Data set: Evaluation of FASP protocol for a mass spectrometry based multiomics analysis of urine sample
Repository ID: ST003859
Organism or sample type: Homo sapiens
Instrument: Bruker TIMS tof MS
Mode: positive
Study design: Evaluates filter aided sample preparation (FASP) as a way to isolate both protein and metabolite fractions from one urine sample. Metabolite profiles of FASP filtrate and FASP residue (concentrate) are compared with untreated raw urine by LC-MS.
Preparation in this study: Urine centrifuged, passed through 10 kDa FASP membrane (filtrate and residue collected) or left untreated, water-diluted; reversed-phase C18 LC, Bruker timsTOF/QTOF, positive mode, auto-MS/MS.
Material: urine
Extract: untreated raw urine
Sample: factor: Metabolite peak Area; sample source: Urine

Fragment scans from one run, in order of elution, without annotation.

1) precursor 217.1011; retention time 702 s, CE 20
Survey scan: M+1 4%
# m/z	rel_int
201.161	100
43.017	85
110.089	16
136.965	16
137.954	16
186.853	16
206.834	16

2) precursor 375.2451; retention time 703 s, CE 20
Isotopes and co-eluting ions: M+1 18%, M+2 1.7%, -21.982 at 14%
# m/z	rel_int
375.244	100
167.138	14
55.018	14
148.005	11
149.835	3
189.929	3
214.766	3
245.019	3
286.134	3
363.444	3

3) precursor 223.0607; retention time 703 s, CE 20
# m/z	rel_int
207.029	100
73.048	40
61.010	33
45.032	29
58.022	28
209.005	26
151.021	24
151.038	24
179.140	24
190.996	24
67.054	22
192.004	19
41.038	17
207.768	11
190.889	8
73.059	6
49.456	5
57.315	5
85.029	5
87.961	5
91.042	5
142.242	5

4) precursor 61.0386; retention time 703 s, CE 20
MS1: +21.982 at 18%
# m/z	rel_int
44.980	100
50.024	20
52.063	20

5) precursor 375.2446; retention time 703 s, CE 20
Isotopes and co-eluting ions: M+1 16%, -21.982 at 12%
# m/z	rel_int
375.246	100
181.190	11
294.044	10
40.962	9
166.058	9
275.144	8
288.230	7
224.895	7
358.119	6
119.083	6
356.258	6
104.101	2
147.942	2
228.266	2
290.270	2
339.193	2

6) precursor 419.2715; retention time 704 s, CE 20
# m/z	rel_int
419.273	100
46.065	39
187.021	21
217.029	21
164.104	20
266.016	20
220.170	20
225.145	19
228.122	18
216.990	18
226.080	18
232.983	17
262.987	17
351.963	17
56.964	16
347.177	15
347.151	14
358.239	14
333.159	13
401.154	9
265.246	9
43.022	4

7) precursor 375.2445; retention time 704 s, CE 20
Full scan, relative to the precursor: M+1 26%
# m/z	rel_int
375.246	100
208.061	8
320.239	7
356.259	7
333.170	6
204.068	6
148.000	6
357.264	5
162.023	5
232.987	4
169.096	3
42.917	2
78.101	2
123.887	2
233.890	2
269.929	2
300.758	2
321.182	2
334.879	2
351.967	2
355.962	2

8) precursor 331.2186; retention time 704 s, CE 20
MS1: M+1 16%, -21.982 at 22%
# m/z	rel_int
331.221	100
130.976	60
44.054	36
215.138	33
130.075	32
185.128	30
57.069	29
105.066	29
134.041	27
209.114	24
165.067	22
126.052	20
270.089	16
254.036	15
204.066	12
90.032	7
104.885	6
188.908	6
192.176	6
229.889	6
235.205	6
251.817	6

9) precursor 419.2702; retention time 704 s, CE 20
# m/z	rel_int
419.269	100
217.029	54
243.131	28
113.057	26
258.191	24
337.146	22
291.025	19
355.147	14
298.028	13
195.108	11
114.940	5
179.085	5
267.759	5
284.758	5
286.756	5
334.006	5
386.461	5
400.173	5
401.863	5
414.002	5

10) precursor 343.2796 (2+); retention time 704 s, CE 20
# m/z	rel_int
124.997	100
158.060	78
43.055	68
55.054	64
145.098	63
182.921	63
71.083	56
155.084	55
283.280	48
286.097	48
213.125	47
264.263	45
46.065	44
184.071	44
77.036	41
282.203	41
243.119	34
247.036	24
269.045	21
42.274	10
70.693	10
80.522	10

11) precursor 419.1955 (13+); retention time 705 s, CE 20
# m/z	rel_int
419.193	100
98.102	70
683.222	58
217.029	51
358.240	50
67.052	49
166.059	46
193.046	42
297.177	37
107.075	34
422.201	33
361.155	29
421.254	27
249.107	26
96.954	20
125.544	11
46.343	10
57.391	10
116.577	10
120.585	10
122.396	10
151.808	10

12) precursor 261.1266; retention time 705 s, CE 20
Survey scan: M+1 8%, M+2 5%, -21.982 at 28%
# m/z	rel_int
261.127	100
55.934	49
130.066	37
72.090	33
109.100	27
235.905	26
201.123	25
189.057	17
217.192	14
49.026	6
143.076	6
167.895	6
216.946	6
254.192	6

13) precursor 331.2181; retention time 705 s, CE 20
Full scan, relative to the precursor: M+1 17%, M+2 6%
# m/z	rel_int
79.052	100
331.221	86
85.100	70
185.140	49
55.938	35
157.973	31
48.987	12
90.105	12
128.887	12
181.025	12
266.162	12

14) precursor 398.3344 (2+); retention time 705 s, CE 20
# m/z	rel_int
45.033	100
69.070	40
67.053	38
55.055	36
57.068	35
105.066	35
41.039	33
121.061	32
190.166	28
262.245	27
265.268	25
57.032	25
95.047	22
235.130	20
109.098	20
85.059	19
71.084	18
147.114	18
146.107	17
157.099	17
184.070	17
299.234	17

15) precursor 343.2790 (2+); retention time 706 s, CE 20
# m/z	rel_int
57.068	100
55.053	72
184.069	55
60.080	49
256.104	45
188.013	42
230.115	39
105.067	38
43.054	37
283.291	31
262.140	29
282.272	29
285.146	28
282.297	27
49.332	26
43.017	26
264.265	24
231.026	23
264.158	22
280.349	16
70.012	15
88.917	9

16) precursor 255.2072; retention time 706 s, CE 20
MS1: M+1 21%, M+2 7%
# m/z	rel_int
81.068	100
106.078	99
40.025	74
139.035	68
111.115	62
148.116	60
255.205	56
193.074	47
209.027	47
109.100	44
209.128	40
236.162	40
157.020	18
97.917	12
109.046	12

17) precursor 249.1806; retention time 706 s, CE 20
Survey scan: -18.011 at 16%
# m/z	rel_int
43.017	100
85.023	97
119.084	97
79.052	67
159.180	30
136.873	27

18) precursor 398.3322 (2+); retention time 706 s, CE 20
# m/z	rel_int
45.032	100
184.070	83
69.069	70
81.069	48
121.099	47
41.038	46
61.039	42
203.177	39
86.093	38
116.061	37
43.017	34
131.070	30
73.026	29
369.742	28
296.098	27
107.082	26
99.028	25
271.152	25
146.109	24
148.004	24
103.037	23
43.053	23

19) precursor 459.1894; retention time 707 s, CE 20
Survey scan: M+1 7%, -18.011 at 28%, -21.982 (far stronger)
# m/z	rel_int
459.188	100
285.183	48
428.307	34
397.227	30
286.185	28
441.311	24
195.175	22
294.214	22
56.021	21
190.164	21
166.939	20
289.250	18
173.020	17
283.156	17
189.159	16
354.169	12
440.152	11
322.137	9
114.900	5
162.077	5
167.175	5
186.205	5

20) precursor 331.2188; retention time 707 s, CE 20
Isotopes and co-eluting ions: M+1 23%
# m/z	rel_int
331.218	100
200.983	34
94.036	29
239.131	27
277.208	27
149.949	26
139.138	19
150.066	19
153.128	18
154.084	18
278.105	12
295.204	12
146.099	6
223.002	6
291.718	6
329.232	6

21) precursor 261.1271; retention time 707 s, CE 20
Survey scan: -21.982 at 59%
# m/z	rel_int
130.057	100
261.127	97
177.052	65
79.053	51
145.074	39
179.114	35
93.096	13
96.064	13
233.175	13
239.131	13

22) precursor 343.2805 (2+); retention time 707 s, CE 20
# m/z	rel_int
184.071	100
264.263	51
282.273	47
209.149	39
71.071	35
60.080	32
105.043	29
179.060	28
148.924	27
185.113	26
159.117	25
220.993	25
264.162	21
151.073	15
45.024	5
52.885	5
54.571	5
67.023	5
73.600	5
80.610	5
84.306	5
95.167	5

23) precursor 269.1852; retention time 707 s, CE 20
# m/z	rel_int
251.196	100
131.084	98
117.068	72
203.036	69
127.053	67
161.129	59
195.108	59
215.140	55
73.029	53
269.185	47
252.177	43
196.183	24
95.084	19
44.059	16
45.601	16
46.078	16
46.198	16
48.322	16
61.001	16
64.223	16
73.644	16
95.145	16

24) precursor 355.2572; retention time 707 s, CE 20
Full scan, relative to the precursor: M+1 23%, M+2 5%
# m/z	rel_int
355.262	100
174.135	68
71.084	57
121.064	56
263.105	56
167.113	45
126.020	44
184.070	43
161.132	41
297.138	40
77.036	39
45.046	38
239.177	38
129.064	33
318.178	33
147.114	32
337.251	23
236.081	21
231.040	17
81.067	11
71.066	10
198.834	10

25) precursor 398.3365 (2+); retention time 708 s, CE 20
# m/z	rel_int
69.069	100
57.068	91
184.071	87
41.039	78
61.039	74
45.033	72
43.053	63
81.070	57
53.039	50
264.264	44
61.027	43
121.100	41
379.748	38
163.109	37
215.176	36
147.114	33
203.173	33
319.050	32
105.069	30
190.131	30
55.053	28
189.161	28

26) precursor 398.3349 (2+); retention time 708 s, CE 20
# m/z	rel_int
45.033	100
41.038	72
69.069	55
45.039	54
42.041	49
121.100	49
203.176	46
61.039	44
89.057	44
266.272	43
184.071	39
53.038	37
361.191	37
135.113	36
123.113	34
148.118	33
92.975	33
338.334	32
79.052	31
85.100	31
264.265	31
43.054	28

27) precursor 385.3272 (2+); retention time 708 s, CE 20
# m/z	rel_int
117.066	100
264.283	80
264.260	67
182.121	59
184.072	59
262.249	53
199.018	50
141.088	48
253.190	45
43.054	42
321.018	42
198.077	30
323.180	20
44.864	14
59.000	14
72.063	14
91.808	14
108.341	14
128.260	14
137.672	14
138.955	14
142.599	14

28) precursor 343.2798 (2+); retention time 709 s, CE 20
# m/z	rel_int
44.049	100
60.081	89
185.074	67
153.127	66
97.062	61
184.073	50
45.034	47
247.130	47
144.938	44
345.202	42
282.274	38
309.109	38
264.263	34
264.278	34
229.122	24
205.118	23
279.171	20
232.292	11
48.567	10
50.861	10
50.941	10
61.422	10

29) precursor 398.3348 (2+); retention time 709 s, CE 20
# m/z	rel_int
45.033	100
184.073	70
264.267	29
70.072	26
185.072	26
71.011	23
400.103	21
57.070	19
149.129	19
282.173	19
147.148	19
262.241	19
71.083	18
203.211	18
274.915	17
41.037	17
61.040	17
147.112	16
371.257	16
43.053	16
45.045	16
107.085	16

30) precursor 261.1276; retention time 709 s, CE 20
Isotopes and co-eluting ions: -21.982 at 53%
# m/z	rel_int
119.083	100
171.121	82
70.907	18
109.098	18
135.830	18

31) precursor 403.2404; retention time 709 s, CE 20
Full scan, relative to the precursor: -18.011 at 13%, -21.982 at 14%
# m/z	rel_int
403.236	100
57.069	54
61.043	38
325.116	34
82.064	26
40.961	24
226.147	24
192.954	19
307.120	17
264.263	9
118.024	6
243.035	6
298.169	6
305.926	6
319.197	6
329.745	6
332.818	6
333.764	6
355.084	6

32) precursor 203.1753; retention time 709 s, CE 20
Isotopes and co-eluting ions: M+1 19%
# m/z	rel_int
105.068	100
65.035	72
106.071	71
58.994	68
109.098	66
203.175	61
147.116	59
81.069	53
144.092	53
132.088	49
56.057	44
177.071	39
57.069	37
120.087	34
51.970	11
55.999	11
106.060	11
143.162	11
168.180	11
190.853	11

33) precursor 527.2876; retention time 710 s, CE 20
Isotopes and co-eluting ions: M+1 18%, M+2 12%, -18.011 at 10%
# m/z	rel_int
255.208	100
173.020	66
273.220	62
352.250	50
145.098	46
173.127	46
256.208	45
43.054	38
153.048	38
331.265	36
370.350	36
291.226	35
61.039	33
227.977	33
335.218	33
355.182	29
227.176	26
123.007	26
371.258	25
431.240	22
412.886	18
301.213	16

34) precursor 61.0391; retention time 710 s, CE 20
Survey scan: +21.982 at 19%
# m/z	rel_int
40.834	100
54.041	100
58.407	100

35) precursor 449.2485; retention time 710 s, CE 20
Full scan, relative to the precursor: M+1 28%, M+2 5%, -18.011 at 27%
# m/z	rel_int
183.996	100
155.088	94
185.130	92
159.026	91
143.032	89
119.088	77
420.819	75
371.263	74
148.002	72
393.084	72
197.130	66
342.272	64
432.239	62
391.084	47
296.123	45
255.210	40
106.125	17
122.158	17
124.023	17
154.094	17
158.939	17
196.928	17

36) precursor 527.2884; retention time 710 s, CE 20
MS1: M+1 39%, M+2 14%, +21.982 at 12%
# m/z	rel_int
61.039	100
255.212	67
273.214	35
297.168	34
159.113	30
264.265	27
173.128	26
274.227	25
57.031	23
291.222	23
185.129	23
450.290	23
133.086	22
510.246	22
121.098	22
264.878	21
105.068	19
144.090	19
91.054	17
131.085	17
293.028	17
468.284	17

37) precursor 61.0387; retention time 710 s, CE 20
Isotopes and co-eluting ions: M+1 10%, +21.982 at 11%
# m/z	rel_int
61.004	100

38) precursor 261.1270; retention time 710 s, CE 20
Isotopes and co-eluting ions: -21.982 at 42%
# m/z	rel_int
261.127	100
81.069	71
221.000	60
203.139	58
57.069	52
113.975	48
219.135	43
147.112	39
72.935	38
237.975	35
102.882	11
150.864	11
177.989	11
211.878	11

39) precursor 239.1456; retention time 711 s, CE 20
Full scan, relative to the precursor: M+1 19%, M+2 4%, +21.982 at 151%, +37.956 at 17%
# m/z	rel_int
45.032	100
130.969	67
221.172	35
135.011	11
154.031	11
158.005	11
179.894	11
204.045	11

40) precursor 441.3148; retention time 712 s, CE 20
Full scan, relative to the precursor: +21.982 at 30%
# m/z	rel_int
45.033	100
165.091	55
122.065	24
233.067	21
147.079	20
143.081	19
316.180	19
425.392	19
273.159	18
220.999	18
216.104	14
227.125	13
327.196	13
360.211	13
73.026	12
287.134	12
424.396	12
315.180	12
413.302	11
128.960	9
136.911	9
195.113	9

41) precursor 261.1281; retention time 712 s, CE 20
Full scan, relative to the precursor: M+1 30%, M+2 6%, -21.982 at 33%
# m/z	rel_int
261.126	100
71.049	41
172.015	31
170.995	28
159.065	25
118.965	8
131.850	8
136.886	8
229.812	8

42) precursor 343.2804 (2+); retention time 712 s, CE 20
# m/z	rel_int
184.072	100
41.038	77
264.264	60
55.053	54
57.070	52
45.033	51
265.278	45
212.139	42
231.029	35
145.033	26
186.074	25
139.106	19
148.973	19
285.273	18
247.133	17
347.917	17
426.428	10
62.879	9
65.389	9
71.658	9
104.473	9
108.888	9

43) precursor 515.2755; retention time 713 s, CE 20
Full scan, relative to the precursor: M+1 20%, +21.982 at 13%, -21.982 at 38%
# m/z	rel_int
339.247	100
515.278	84
131.034	46
212.253	36
462.253	34
163.109	33
97.096	32
61.038	31
121.067	27
422.220	24
340.250	22
340.904	22
513.375	16
341.226	16
236.058	15
342.167	15
391.092	10
58.007	6
104.113	6
209.235	6
251.881	6
258.085	6

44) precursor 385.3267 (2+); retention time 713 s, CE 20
# m/z	rel_int
184.070	100
194.104	79
43.055	73
82.024	73
124.083	69
303.181	67
233.991	60
167.177	58
71.084	57
83.084	55
218.025	54
287.126	54
367.222	52
229.155	51
45.034	49
204.043	43
292.024	42
302.051	42
339.834	36
387.256	34
83.045	30
479.606	15

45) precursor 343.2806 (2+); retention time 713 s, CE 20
# m/z	rel_int
45.034	100
57.068	93
93.069	44
41.038	41
123.080	35
264.263	31
289.210	31
157.101	30
42.042	29
187.169	29
327.186	27
214.130	26
121.099	20
286.278	19
193.062	18
41.045	10
45.871	7
52.754	7
56.397	7
94.496	7
117.104	7
138.052	7

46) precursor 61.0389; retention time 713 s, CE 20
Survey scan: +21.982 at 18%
# m/z	rel_int
45.701	100
48.036	100

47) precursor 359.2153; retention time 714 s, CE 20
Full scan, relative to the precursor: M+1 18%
# m/z	rel_int
275.030	100
167.083	96
57.070	93
135.041	93
253.071	93
166.061	67
333.211	67
359.216	67
300.118	64
245.187	36
202.239	20
204.117	20
213.012	20
258.727	20
266.208	20

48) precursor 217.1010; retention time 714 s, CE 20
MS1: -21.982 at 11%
# m/z	rel_int
70.956	100
117.068	100
56.942	90
94.983	19
113.061	19
114.863	19
121.873	19
124.113	19
138.866	19

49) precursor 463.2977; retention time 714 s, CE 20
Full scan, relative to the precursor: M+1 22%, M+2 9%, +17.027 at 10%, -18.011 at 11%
# m/z	rel_int
463.301	100
433.792	70
81.067	44
287.198	43
418.819	33
404.939	32
133.098	31
215.087	29
448.176	28
271.168	27
145.060	15
88.089	8
107.988	8
123.873	8
149.831	8
180.159	8
267.065	8
278.282	8
302.795	8
360.221	8
386.449	8
423.289	8

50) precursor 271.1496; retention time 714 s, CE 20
# m/z	rel_int
107.084	100
95.082	96
159.125	88
255.247	72
234.068	70
122.626	64
56.048	56
133.097	50
69.375	44
40.719	18
43.859	18
73.565	18
75.390	18
78.156	18
104.138	18
104.245	18
121.059	18
137.285	18
182.224	18
212.734	18
253.596	18
262.136	18

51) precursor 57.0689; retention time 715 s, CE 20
# m/z	rel_int
40.936	100
51.969	100

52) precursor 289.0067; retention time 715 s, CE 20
# m/z	rel_int
95.084	100
157.095	82
57.068	73
65.039	73
209.051	66
50.179	61
184.111	54
147.113	52
61.517	32
131.081	30
134.104	20
242.149	18
60.043	16
65.578	16
88.330	16
101.757	16
124.939	16
141.639	16
154.744	16
185.489	16
256.032	16
272.720	16

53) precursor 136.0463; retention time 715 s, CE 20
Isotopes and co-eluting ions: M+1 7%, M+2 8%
# m/z	rel_int
62.067	100
67.067	100
81.082	100
81.956	100
119.968	100
121.894	100

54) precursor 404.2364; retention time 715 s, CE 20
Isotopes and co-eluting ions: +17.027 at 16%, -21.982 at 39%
# m/z	rel_int
184.072	100
81.069	58
174.872	48
262.990	42
404.231	36
119.048	35
152.016	34
95.087	28
237.871	27
348.179	20
360.263	13
147.075	10
44.032	8
59.080	8
80.881	8
110.056	8
196.871	8
204.135	8
213.269	8
248.788	8
251.241	8
255.155	8

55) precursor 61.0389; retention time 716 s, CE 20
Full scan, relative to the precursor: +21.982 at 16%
# m/z	rel_int
43.692	100
58.038	100
58.655	100

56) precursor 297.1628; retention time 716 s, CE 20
# m/z	rel_int
297.161	100
113.966	26
209.131	24
208.987	22
87.918	6
146.160	6
268.253	6
294.360	6

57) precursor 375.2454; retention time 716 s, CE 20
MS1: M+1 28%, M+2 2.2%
# m/z	rel_int
375.246	100
329.098	10
284.259	10
201.052	8
157.099	8
266.079	8
346.226	7
316.085	6
48.962	2
59.945	2
72.947	2
144.992	2
157.168	2
237.825	2
253.736	2
262.813	2

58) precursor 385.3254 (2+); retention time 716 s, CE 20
# m/z	rel_int
264.268	100
43.054	83
184.071	79
133.097	67
387.190	67
269.189	59
252.071	54
271.198	54
122.025	51
368.191	49
45.033	48
188.008	46
253.193	40
206.025	32
51.348	14
75.052	14
83.170	14
112.937	14
142.463	14
144.463	14
238.805	14
259.157	14

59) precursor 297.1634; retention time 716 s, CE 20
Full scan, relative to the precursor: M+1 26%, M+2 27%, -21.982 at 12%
# m/z	rel_int
173.097	100
251.002	81
297.165	71
154.947	61
105.074	60
58.072	53
42.032	12
52.894	12
123.967	12
129.144	12
157.926	12
200.042	12
209.806	12
243.168	12
266.865	12
288.890	12

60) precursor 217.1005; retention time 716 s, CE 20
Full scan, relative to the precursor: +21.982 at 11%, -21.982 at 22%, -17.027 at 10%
# m/z	rel_int
55.053	100
135.115	71
91.055	48
176.982	25
194.922	14
210.859	14
211.000	14
211.220	14

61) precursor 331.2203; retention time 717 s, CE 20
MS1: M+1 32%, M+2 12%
# m/z	rel_int
331.219	100
249.120	39
131.084	38
115.051	33
282.276	29
122.027	27
189.068	26
302.187	26
40.962	22
141.995	7
174.073	7
184.796	7
279.247	7

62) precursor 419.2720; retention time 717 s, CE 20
# m/z	rel_int
419.269	100
217.030	54
112.987	34
148.022	32
135.079	32
204.085	27
145.101	23
57.070	22
244.177	21
100.991	21
123.113	21
185.127	21
185.076	17
284.265	15
107.084	12
309.042	6
76.069	5
131.066	5
220.768	5
261.157	5
291.090	5
293.869	5

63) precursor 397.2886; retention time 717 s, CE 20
# m/z	rel_int
43.053	100
57.069	93
184.072	73
71.085	50
86.093	34
60.078	32
61.043	32
195.120	30
44.058	29
137.066	26
333.185	26
344.588	26
184.094	21
291.234	21
56.964	20
264.419	19
136.643	17
136.593	17
255.838	16
264.299	14
136.611	14
136.625	12
